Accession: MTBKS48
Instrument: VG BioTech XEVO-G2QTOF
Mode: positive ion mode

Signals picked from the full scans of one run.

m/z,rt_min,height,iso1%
656.718,0.77,4.0e2,-
210.884,0.77,3.7e2,-
294.839,0.78,4.8e2,-
390.947,0.78,4.0e2,-
490.788,0.78,3.2e2,-
336.836,0.78,3.4e2,-
321.870,0.78,5.7e2,-
488.790,0.78,8.1e2,-
526.755,0.78,6.0e2,-
490.795,0.78,4.8e2,-
207.889,0.79,5.9e2,-
292.972,0.79,4.6e2,-
204.869,0.79,3.4e2,-
292.967,0.79,3.7e2,-
376.932,0.79,5.3e2,-
628.691,0.79,8.5e2,-
1131.473,0.79,3.9e2,-
459.776,0.80,7.9e2,-
1298.376,0.80,4.6e2,55
1050.490,0.80,4.2e2,25
444.801,0.80,3.8e2,-
274.877,0.80,6.4e2,-
526.766,0.80,3.9e2,-
336.839,0.80,3.8e2,-
442.798,0.80,5.8e2,-
1090.482,0.80,5.3e2,-
1386.347,0.80,3.4e2,-
798.613,0.80,5.9e2,-
1005.511,0.80,5.3e2,70
1174.448,0.80,4.3e2,-
630.689,0.80,3.2e2,-
1130.463,0.81,8.3e2,-
1132.477,0.81,7.1e2,-
882.566,0.81,5.1e2,-
1215.422,0.81,4.1e2,-
1302.365,0.81,3.2e2,-
1300.375,0.81,8.0e2,-
1134.453,0.81,6.4e2,-
1384.344,0.81,5.1e2,-
1298.404,0.81,4.1e2,-
442.795,0.81,6.3e2,-
545.738,0.81,4.1e2,-
1089.457,0.81,3.9e2,-
132.134,0.81,3.8e2,-
1384.314,0.81,3.5e2,-
714.656,0.81,4.5e2,-
1173.446,0.81,3.4e2,-
1216.447,0.81,4.1e2,-
963.550,0.81,3.2e2,-
210.882,0.82,9.2e2,-
274.873,0.82,8.6e2,-
966.530,0.82,5.2e2,-
130.087,0.82,4.1e2,-
504.915,0.82,3.5e2,-
1214.431,0.82,3.5e2,-
1382.342,0.82,3.3e2,-
878.591,0.82,7.1e2,-
672.840,0.82,5.5e2,-
588.878,0.82,5.1e2,-
754.570,0.82,4.8e2,-
545.730,0.82,4.5e2,-
586.887,0.82,5.4e2,-
634.666,0.82,4.0e2,-
351.881,0.82,8.9e2,-
628.777,0.82,7.8e2,-
519.803,0.82,5.3e2,-
632.650,0.82,4.2e2,-
462.773,0.83,7.9e2,-
670.851,0.83,5.8e2,-
376.814,0.83,5.6e2,-
632.665,0.83,4.9e2,-
378.900,0.83,4.5e2,-
464.737,0.83,4.2e2,-
463.099,0.83,3.4e2,-
838.542,0.83,3.3e2,-
603.763,0.83,8.0e2,-
382.773,0.83,3.4e2,-
151.951,0.83,3.2e2,-
294.934,0.83,9.4e2,-
532.700,0.83,6.5e2,-
448.739,0.83,5.0e2,-
182.967,0.83,4.8e2,-
420.728,0.83,4.4e2,-
499.799,0.83,4.1e2,-
548.690,0.83,3.7e2,-
448.745,0.83,7.4e2,-
267.925,0.83,7.0e2,-
296.815,0.83,7.0e2,-
474.871,0.83,6.1e2,-
380.768,0.83,5.4e2,-
435.841,0.83,3.6e2,-
196.858,0.83,3.3e2,-
200.910,0.83,5.7e2,-
534.707,0.83,5.3e2,-
334.770,0.83,3.9e2,-
477.986,0.83,3.1e2,-
331.876,0.84,8.1e2,-
449.948,0.84,6.0e2,-
219.027,0.84,5.7e2,-
343.946,0.84,4.9e2,-
